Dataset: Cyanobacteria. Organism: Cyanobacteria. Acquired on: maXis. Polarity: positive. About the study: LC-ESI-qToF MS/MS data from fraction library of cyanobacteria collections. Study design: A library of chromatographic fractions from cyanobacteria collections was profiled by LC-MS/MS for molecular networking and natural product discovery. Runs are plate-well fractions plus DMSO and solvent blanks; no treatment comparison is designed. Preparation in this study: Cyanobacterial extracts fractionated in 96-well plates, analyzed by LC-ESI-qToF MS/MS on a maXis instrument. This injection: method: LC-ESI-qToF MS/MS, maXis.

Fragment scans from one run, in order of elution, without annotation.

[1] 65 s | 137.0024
mz: [89.973,90.981,97.928,97.993,100.935,105.979,106.999,108.013,109.009,116.003,117.010,118.962,124.987,125.011,127.009,133.980,134.938,134.976]
rel_int: [8,7,6,77,7,7,100,10,7,79,8,6,7,11,12,8,10,8]

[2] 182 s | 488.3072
mz: [230.961,247.130,322.200,329.006,384.120,407.718,413.267,414.270,414.323,428.847,443.181,451.132,465.848,470.284,471.286,477.271,485.283,485.793]
rel_int: [19,20,20,22,19,22,100,37,20,20,19,22,21,74,32,20,20,23]

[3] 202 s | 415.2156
mz: [101.989,208.946,233.113,234.114,235.127,235.160,243.958,263.042,272.165,317.157,319.152,320.092,331.386,343.923,362.172,369.902,413.192,413.267]
rel_int: [15,13,100,35,17,13,13,13,12,12,12,13,13,14,15,16,15,14]

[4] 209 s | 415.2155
mz: [233.110,241.005,246.086,257.260,288.936,291.771,299.120,327.787,335.066,335.919,337.179,351.681,364.239,371.187,388.866,407.251,413.270,413.314]
rel_int: [87,53,57,52,50,55,53,48,50,69,51,54,55,48,49,49,100,57]

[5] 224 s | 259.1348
mz: [102.968,129.051,151.056,152.110,162.974,177.071,177.121,179.963,180.976,182.074,187.167,188.072,205.120,219.103,234.941,248.270,251.972,257.150]
rel_int: [53,43,43,62,56,41,43,91,43,41,43,41,41,75,61,53,44,100]

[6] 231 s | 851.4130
mz: [219.093,289.139,349.147,356.903,359.706,435.426,436.236,436.536,437.192,438.196,439.199,440.196,453.180,469.192,565.020,709.304,782.633,804.680]
rel_int: [5,3,3,4,5,4,5,4,100,38,10,3,7,4,4,4,4,4]

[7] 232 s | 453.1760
mz: [152.081,235.090,273.125,279.108,320.908,323.223,332.165,333.153,341.079,343.189,358.843,360.333,366.065,368.002,374.872,375.206,397.653,414.267]
rel_int: [100,82,59,61,61,55,64,62,77,67,56,56,73,61,70,64,58,62]

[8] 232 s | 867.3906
mz: [205.816,233.107,322.718,365.882,428.361,433.145,437.187,438.198,448.072,452.837,453.045,453.167,454.170,455.167,456.165,722.217,745.934,758.649]
rel_int: [3,3,3,3,3,3,6,5,3,3,3,100,28,16,5,3,4,3]

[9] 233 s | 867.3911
mz: [261.286,262.942,335.751,353.175,426.698,436.041,437.188,437.938,453.039,453.166,454.168,455.168,456.173,457.172,458.194,627.746,714.699,833.675]
rel_int: [2,2,2,2,2,2,3,2,2,100,32,14,5,2,2,2,2,2]

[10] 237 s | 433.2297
mz: [140.997,179.066,191.037,239.160,284.085,297.099,299.127,302.139,331.143,348.051,361.960,372.948,373.340,376.906,390.339,395.199,399.198,431.202]
rel_int: [64,66,56,63,84,54,56,57,69,54,70,80,73,63,59,56,53,100]

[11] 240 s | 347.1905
mz: [89.022,121.103,135.061,201.078,215.824,239.074,239.153,250.175,251.019,252.915,280.983,300.153,300.892,302.898,305.042,323.051,345.169,345.197]
rel_int: [28,29,39,29,31,29,29,29,28,32,29,30,29,44,32,32,100,34]

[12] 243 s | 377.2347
mz: [101.004,107.054,154.986,181.930,207.143,229.116,237.127,239.133,261.086,273.951,280.090,284.927,295.167,331.184,333.207,333.723,356.171,375.213]
rel_int: [30,30,34,30,32,47,32,36,35,34,43,32,43,44,29,29,33,100]

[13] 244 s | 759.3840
mz: [288.838,345.164,351.218,390.839,434.189,437.107,437.195,438.194,439.199,442.310,490.890,492.890,515.720,522.951,600.520,647.883,660.503,678.891]
rel_int: [7,7,7,6,6,9,100,37,18,7,9,6,6,6,6,7,6,6]

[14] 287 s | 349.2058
mz: [105.073,124.079,133.096,138.065,158.959,181.115,201.903,269.149,283.096,316.077,319.875,323.910,340.400,346.979,347.120,347.185,347.224,347.253]
rel_int: [31,29,31,34,28,27,38,29,33,29,33,36,37,31,31,100,30,51]

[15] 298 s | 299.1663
mz: [78.088,80.942,99.050,103.079,119.088,145.927,147.078,170.013,197.975,211.124,212.907,214.924,220.951,221.110,232.925,252.118,259.253,260.171]
rel_int: [52,59,53,52,52,69,57,57,50,55,62,51,58,74,100,52,60,62]

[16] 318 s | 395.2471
mz: [119.086,125.061,139.078,145.101,147.084,150.031,177.127,279.156,280.164,281.167,282.177,291.158,304.928,306.087,347.188,348.167,393.165,393.225]
rel_int: [33,20,18,19,18,19,17,78,90,100,31,43,18,18,18,20,23,46]

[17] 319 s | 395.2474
mz: [101.002,131.088,147.079,156.148,190.878,194.124,219.094,224.280,249.142,251.805,279.155,280.163,281.172,282.179,300.940,367.327,377.219,393.221]
rel_int: [7,7,7,8,8,8,8,9,10,8,100,85,75,26,9,8,9,10]

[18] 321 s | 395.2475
mz: [110.032,158.801,165.125,194.120,206.148,209.119,217.103,240.915,254.294,279.154,280.163,281.170,282.176,317.874,332.394,333.205,339.875,393.215]
rel_int: [8,6,5,5,6,5,6,6,5,100,82,89,18,5,6,6,6,9]

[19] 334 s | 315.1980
mz: [134.053,158.924,162.971,206.111,206.880,210.087,216.046,237.185,239.955,249.923,252.127,253.114,268.024,269.186,305.057,313.179,313.236,313.323]
rel_int: [40,37,39,44,46,45,33,32,36,38,34,40,39,34,32,100,36,40]

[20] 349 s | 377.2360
mz: [135.009,135.090,143.066,148.082,157.098,179.098,221.108,247.131,261.108,263.088,297.189,319.185,320.192,329.174,359.218,373.891,375.214,375.249]
rel_int: [17,17,16,17,27,28,16,16,18,17,17,60,25,21,42,16,100,30]

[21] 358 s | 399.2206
mz: [91.053,111.042,115.882,152.201,195.100,231.079,233.106,247.137,258.155,271.162,273.104,276.968,329.685,335.162,346.201,351.861,355.196,390.269]
rel_int: [52,53,52,59,50,53,47,61,52,54,55,54,60,52,52,61,100,50]

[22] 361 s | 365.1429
mz: [147.088,158.958,190.979,210.055,226.949,243.097,248.170,254.188,265.159,268.852,282.061,300.889,325.042,328.883,341.925,363.233,363.256,363.320]
rel_int: [50,40,49,51,58,45,39,40,44,43,44,40,39,44,45,100,44,46]

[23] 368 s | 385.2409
mz: [131.065,141.054,162.966,165.123,170.190,179.112,207.095,249.147,252.887,285.204,327.193,331.405,332.184,347.161,347.870,355.064,383.215,385.236]
rel_int: [5,6,5,5,5,4,5,5,5,5,5,5,5,5,5,5,18,100]

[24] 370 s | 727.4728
mz: [189.081,201.191,226.951,232.109,309.128,318.222,363.229,365.132,366.683,383.820,466.128,476.203,502.291,616.782,622.910,624.829,661.723,724.391]
rel_int: [81,88,100,91,75,88,76,73,88,88,76,76,81,99,84,87,96,73]

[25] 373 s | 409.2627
mz: [156.054,246.136,270.114,281.171,300.903,307.205,309.162,310.165,321.242,335.121,341.219,357.167,362.707,382.888,391.240,392.241,393.271,406.263]
rel_int: [37,40,45,57,37,44,100,49,37,48,40,38,39,40,93,85,40,51]

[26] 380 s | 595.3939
mz: [195.137,200.092,201.988,272.163,301.149,315.183,317.216,318.201,392.885,483.830,493.152,493.475,509.269,514.051,539.092,570.476,577.252,592.322]
rel_int: [40,49,45,47,69,100,86,37,37,44,43,40,77,40,40,41,44,44]

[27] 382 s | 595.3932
mz: [155.067,181.152,186.096,203.153,215.085,241.883,245.073,302.140,305.172,315.164,315.193,318.226,320.990,331.170,390.860,409.154,535.820,569.240]
rel_int: [97,62,61,53,63,57,55,58,57,54,100,63,51,68,57,51,67,87]

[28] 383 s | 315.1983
mz: [123.041,135.915,151.130,162.979,185.158,191.140,200.055,240.940,245.156,246.162,247.162,266.096,272.139,272.291,280.710,289.173,313.087,313.171]
rel_int: [52,50,59,56,70,51,60,59,54,51,52,51,80,62,55,59,50,100]

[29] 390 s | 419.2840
mz: [147.050,160.983,194.126,205.121,211.773,219.168,292.919,319.150,334.099,335.224,352.668,370.880,371.195,380.040,398.841,402.203,405.254,417.372]
rel_int: [40,34,43,31,37,35,37,34,33,38,37,37,34,34,30,33,100,30]

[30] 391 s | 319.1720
mz: [109.061,136.022,165.023,166.043,181.075,187.086,199.080,217.113,235.133,247.162,254.926,256.027,276.879,286.169,311.986,315.189,315.227,317.207]
rel_int: [16,17,16,15,15,18,15,17,20,18,17,17,15,16,18,19,16,100]

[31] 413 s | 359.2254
mz: [151.087,191.110,195.088,220.937,231.132,232.137,271.168,272.177,283.167,288.924,299.152,301.172,313.175,314.177,341.211,343.224,357.204,359.220]
rel_int: [8,8,11,9,21,12,15,8,13,10,13,14,99,15,15,14,21,100]

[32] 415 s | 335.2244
mz: [142.025,147.079,181.080,194.126,223.123,231.169,233.150,234.159,235.131,247.165,274.153,275.161,276.160,289.177,313.211,317.208,318.213,333.199]
rel_int: [15,11,12,12,10,15,11,12,18,15,25,100,31,10,9,10,11,18]

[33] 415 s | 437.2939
mz: [127.034,137.055,188.087,188.912,221.132,221.158,256.878,291.093,304.877,307.184,308.192,309.197,310.214,330.178,430.755,434.207,435.280,437.289]
rel_int: [4,4,5,4,4,4,5,4,4,11,5,12,7,5,4,4,4,100]

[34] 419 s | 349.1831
mz: [119.049,124.077,129.063,148.090,186.904,199.841,204.241,258.133,271.326,272.314,285.160,288.916,305.206,307.220,313.003,347.113,347.202,347.242]
rel_int: [41,38,36,37,42,38,43,61,77,37,36,58,100,36,38,57,38,52]

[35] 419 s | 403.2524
mz: [91.051,210.085,219.171,247.118,259.186,273.073,275.156,283.090,285.156,285.207,287.217,313.990,387.256,392.321,395.244,400.305,401.228,401.288]
rel_int: [48,60,59,53,54,49,61,64,67,48,47,53,48,57,49,52,100,69]

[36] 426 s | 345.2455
mz: [120.080,122.062,131.090,137.017,160.934,201.163,203.132,205.916,238.228,259.129,263.116,266.914,267.229,274.195,281.290,327.261,339.210,343.221]
rel_int: [14,14,14,15,15,14,13,13,13,12,17,14,13,12,16,14,15,100]

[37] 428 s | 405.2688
mz: [127.058,136.035,141.070,146.938,159.079,218.122,259.118,272.165,291.231,292.135,299.120,347.214,348.227,379.127,387.246,389.198,390.196,403.200]
rel_int: [27,29,28,25,21,32,24,23,22,25,34,100,28,25,48,25,31,23]

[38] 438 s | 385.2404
mz: [177.087,178.097,181.083,204.112,217.119,218.126,244.138,257.148,258.153,261.147,297.181,298.190,299.193,315.192,339.192,340.195,367.224,383.217]
rel_int: [14,10,12,12,10,13,10,53,12,10,14,100,31,32,96,16,22,25]

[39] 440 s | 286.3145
mz: [141.067,141.087,161.091,167.083,173.102,174.159,175.106,180.013,199.145,214.111,217.106,220.933,228.120,229.885,256.881,256.913,284.326,286.310]
rel_int: [7,6,6,7,7,7,7,7,8,6,6,8,7,6,7,7,13,100]

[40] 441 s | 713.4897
mz: [214.962,324.200,339.188,347.249,349.158,350.265,354.314,367.221,368.223,368.961,369.237,370.242,370.883,371.240,386.228,598.737,663.309,672.202]
rel_int: [8,9,8,8,9,8,7,24,14,7,100,26,9,7,8,8,8,7]

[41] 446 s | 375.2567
mz: [149.028,157.100,178.079,181.083,189.070,204.110,213.093,246.989,250.169,264.063,287.146,300.979,319.932,331.166,331.256,343.240,373.219,373.737]
rel_int: [69,61,56,59,58,59,59,74,56,62,56,56,60,56,58,56,100,66]

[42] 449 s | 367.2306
mz: [107.050,130.069,151.121,160.115,186.134,214.021,292.245,292.950,297.158,305.683,310.098,315.674,319.226,342.117,350.127,354.221,361.227,365.235]
rel_int: [55,50,50,54,50,49,49,50,49,54,52,49,100,53,49,50,57,51]

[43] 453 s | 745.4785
mz: [178.094,213.124,218.124,219.098,259.131,275.127,296.160,299.160,300.157,327.193,329.757,339.190,340.196,367.223,383.217,384.229,385.233,386.238]
rel_int: [6,5,7,12,14,5,5,8,5,5,5,9,10,14,7,9,100,24]

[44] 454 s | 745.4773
mz: [121.023,178.096,187.105,219.098,253.161,259.124,299.162,332.783,339.186,340.193,356.201,367.225,384.220,385.233,385.303,386.240,387.237,401.226]
rel_int: [8,9,4,11,14,14,6,5,5,6,5,11,8,100,7,15,11,6]

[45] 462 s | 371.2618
mz: [93.067,128.061,181.139,188.059,192.101,197.804,231.170,247.074,260.225,268.171,270.703,283.049,300.213,307.687,362.161,368.782,369.235,369.301]
rel_int: [11,11,10,14,12,14,10,11,11,11,11,14,10,12,10,13,100,12]

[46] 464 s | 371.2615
mz: [135.058,139.110,159.009,190.131,249.250,258.050,260.328,281.247,300.054,306.933,316.322,331.274,335.705,348.152,357.773,369.192,369.236,369.296]
rel_int: [17,13,15,12,13,13,15,12,13,14,14,15,16,12,12,12,100,13]

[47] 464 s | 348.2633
mz: [107.087,117.064,136.115,137.066,141.129,143.066,144.082,159.029,178.122,207.115,213.980,227.151,282.193,287.311,299.196,304.240,331.277,348.259]
rel_int: [43,26,28,30,27,28,39,28,28,31,26,32,27,28,41,29,30,100]

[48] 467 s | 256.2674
mz: [116.013,122.063,130.122,161.026,170.967,175.075,177.130,183.068,183.930,188.975,209.895,227.061,227.130,227.205,230.109,234.136,240.916,243.146]
rel_int: [75,100,67,90,73,76,70,86,90,79,71,83,75,73,89,73,86,94]

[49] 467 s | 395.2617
mz: [135.056,147.072,155.086,163.073,205.198,235.130,238.168,298.347,331.173,331.898,346.272,349.029,353.191,362.927,393.241]
rel_int: [59,68,45,47,67,56,51,47,46,73,54,68,78,53,100]

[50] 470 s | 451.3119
mz: [126.982,180.114,193.115,259.035,265.175,270.019,307.186,308.193,308.256,309.202,310.206,311.206,353.273,377.225,406.918,407.216,429.049,449.274]
rel_int: [3,3,4,3,4,3,96,100,3,79,13,4,3,3,3,5,4,4]

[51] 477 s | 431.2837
mz: [145.106,202.161,223.170,226.955,251.193,267.185,275.166,287.160,341.172,357.815,358.855,363.249,364.237,369.249,385.233,385.374,386.232,416.219]
rel_int: [46,46,43,100,61,53,49,50,42,52,47,61,46,47,43,39,45,39]

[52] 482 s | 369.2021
mz: [152.076,181.099,201.124,216.096,251.135,263.089,263.128,265.144,273.176,280.170,281.137,284.152,299.152,312.201,313.163,325.209,337.166,367.224]
rel_int: [26,27,29,27,37,30,99,27,29,36,100,26,50,26,61,34,26,43]

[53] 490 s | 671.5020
mz: [68.925,178.093,218.129,219.097,235.134,259.133,260.143,272.174,299.166,307.224,308.225,309.231,349.986,369.236,387.250,388.254,389.253,447.102]
rel_int: [2,3,2,4,2,2,2,2,2,100,21,7,2,3,11,5,2,1]

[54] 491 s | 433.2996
mz: [120.111,147.084,158.967,178.981,226.949,227.954,304.216,307.222,321.233,344.131,347.272,369.235,384.980,385.202,412.281,415.283,431.275,433.295]
rel_int: [6,4,7,5,27,6,5,17,4,6,4,4,5,5,6,8,9,100]

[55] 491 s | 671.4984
mz: [178.111,179.075,187.040,191.107,219.098,301.173,305.262,307.224,308.227,309.232,345.231,362.681,369.231,386.919,387.247,388.257,389.253,454.831]
rel_int: [4,4,4,3,11,3,4,100,19,4,4,4,8,4,24,6,5,4]

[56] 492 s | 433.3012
mz: [111.109,140.912,158.961,161.134,165.128,226.948,251.127,301.176,307.224,362.938,369.256,373.202,379.159,386.112,415.275,419.681,430.252,431.214]
rel_int: [23,22,28,22,29,100,27,22,88,22,24,22,24,22,30,23,24,24]

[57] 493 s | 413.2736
mz: [172.124,205.079,206.126,232.141,247.130,285.146,285.176,286.189,287.197,301.139,301.181,315.190,326.176,327.189,328.192,371.160,395.251,413.275]
rel_int: [20,18,19,14,33,18,18,43,15,14,17,14,17,51,17,31,16,100]

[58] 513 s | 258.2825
mz: [56.941,105.064,122.059,133.113,158.175,159.992,188.980,192.066,200.103,214.919,220.011,238.171,238.202,243.046,249.933,250.941,256.265,256.295]
rel_int: [60,34,48,34,37,34,37,42,43,38,34,44,52,35,36,44,100,38]

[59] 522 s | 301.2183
mz: [112.089,133.096,184.040,198.053,203.107,207.174,210.933,221.229,233.117,239.176,253.095,253.210,253.884,280.130,281.293,294.914,298.703,299.187]
rel_int: [47,50,74,48,48,75,53,46,55,47,53,100,51,47,63,48,52,58]

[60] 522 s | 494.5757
mz: [90.980,140.957,159.014,161.028,179.036,221.160,240.146,242.278,255.123,264.863,290.796,385.096,399.134,414.197,424.325,431.220,440.696,481.787]
rel_int: [88,77,93,84,70,75,81,68,70,77,86,77,75,68,89,100,75,74]
